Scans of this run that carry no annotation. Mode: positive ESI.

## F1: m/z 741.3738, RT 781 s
m/e: 385.187 381.182 329.150 255.119 253.107 237.111 223.095 209.077 197.074 195.097 184.073 181.082 137.054 123.039
Intensity: 1587 1240 1055 1144 1756 1136 1188 1003 1188 1129 9999 1557 1963 2014

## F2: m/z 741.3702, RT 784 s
m/e: 739.587 381.190 325.156 295.150 267.123 255.122 251.125 239.088 237.105 197.078 184.072 181.083 137.056 123.040
Intensity: 1113 1493 1222 1113 1070 1763 1240 1028 1130 1105 9999 1493 1240 3584

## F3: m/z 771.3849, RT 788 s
m/e: 627.534 267.120 255.121 237.110 223.093 209.079 197.078 195.099 193.083 184.072 181.085 164.006 137.055 123.040
Intensity: 851 962 1051 1140 778 1041 762 1041 988 9999 1219 820 878 1628

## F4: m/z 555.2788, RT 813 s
m/e: 311.148 295.157 267.120 265.106 253.105 251.126 237.111 221.116 195.098 193.081 181.082 137.057 123.039 121.061
Intensity: 1950 2549 1704 1872 2536 2003 2080 3134 3679 2093 4292 3459 9999 2654

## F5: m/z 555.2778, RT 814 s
m/e: 295.154 255.123 253.102 251.126 237.109 223.093 221.115 195.100 193.082 181.083 179.103 137.055 123.039 121.058
Intensity: 3413 4226 3332 4187 5200 4443 4008 2995 4245 6430 3034 4047 9999 3193

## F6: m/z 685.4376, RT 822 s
m/e: 685.438 683.596 367.180 329.161 255.119 237.110 223.092 209.076 193.081 183.065 181.084 137.056 123.039 121.061
Intensity: 9999 461 212 177 224 187 212 201 211 156 167 264 486 237

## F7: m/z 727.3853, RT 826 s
m/e: 687.444 686.440 685.436 365.196 351.177 267.120 255.122 223.094 209.077 197.076 193.085 179.068 137.055 123.040
Intensity: 1280 3906 9999 524 416 391 428 436 551 514 444 406 484 870

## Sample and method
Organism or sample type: Homo sapiens
Mass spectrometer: maXis
Sample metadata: blank injection
Material: sputum
Extract: ethyl acetate and methanol
Method: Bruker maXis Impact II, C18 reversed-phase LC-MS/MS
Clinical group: cystic fibrosis
Data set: Longitudinal CF Sputum Samples
Keywords: Cystic Fibrosis
